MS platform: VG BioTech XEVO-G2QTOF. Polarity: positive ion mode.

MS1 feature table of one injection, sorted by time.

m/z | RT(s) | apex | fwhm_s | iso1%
837.587 | 719 | 6.1e2 | 1 | -
684.573 | 719 | 2.9e2 | 1 | -
793.553 | 720 | 7.0e2 | 2 | -
236.141 | 720 | 4.1e2 | 1 | -
881.580 | 720 | 2.9e2 | 2 | -
184.132 | 720 | 4.6e2 | 1 | -
128.102 | 720 | 3.1e2 | 1 | -
367.192 | 720 | 3.9e2 | 1 | -
661.459 | 720 | 6.6e2 | 1 | 19
749.519 | 720 | 7.3e2 | 1 | -
640.533 | 721 | 3.1e2 | 1 | -
349.174 | 721 | 4.4e2 | 1 | -
794.543 | 721 | 4.0e2 | 1 | 39
705.512 | 721 | 3.8e2 | 1 | 65
338.338 | 721 | 7.4e2 | 2 | -
793.551 | 721 | 6.2e2 | 1 | -
143.126 | 721 | 5.5e2 | 2 | -
200.127 | 721 | 5.4e2 | 7 | -
662.473 | 721 | 4.0e2 | 1 | -
882.609 | 721 | 2.9e2 | 1 | -
335.194 | 721 | 3.5e2 | 1 | -
254.157 | 721 | 3.4e2 | 2 | -
684.554 | 721 | 3.3e2 | 2 | -
289.140 | 721 | 4.3e2 | 2 | -
749.536 | 721 | 4.0e2 | 1 | -
170.096 | 721 | 3.6e2 | 1 | -
749.497 | 721 | 3.3e2 | 1 | -
881.594 | 722 | 6.0e2 | 1 | 45
661.464 | 722 | 6.4e2 | 4 | -
705.494 | 722 | 6.1e2 | 4 | -
573.409 | 722 | 3.4e2 | 1 | -
365.173 | 722 | 3.2e2 | 3 | -
240.158 | 722 | 3.0e2 | 2 | -
184.136 | 722 | 3.8e2 | 1 | -
236.963 | 722 | 4.3e2 | 3 | -
338.351 | 722 | 3.3e2 | 1 | -
485.357 | 722 | 3.0e2 | 1 | -
146.979 | 722 | 5.1e2 | 3 | -
684.563 | 722 | 3.7e2 | 3 | -
245.116 | 722 | 7.0e2 | 3 | -
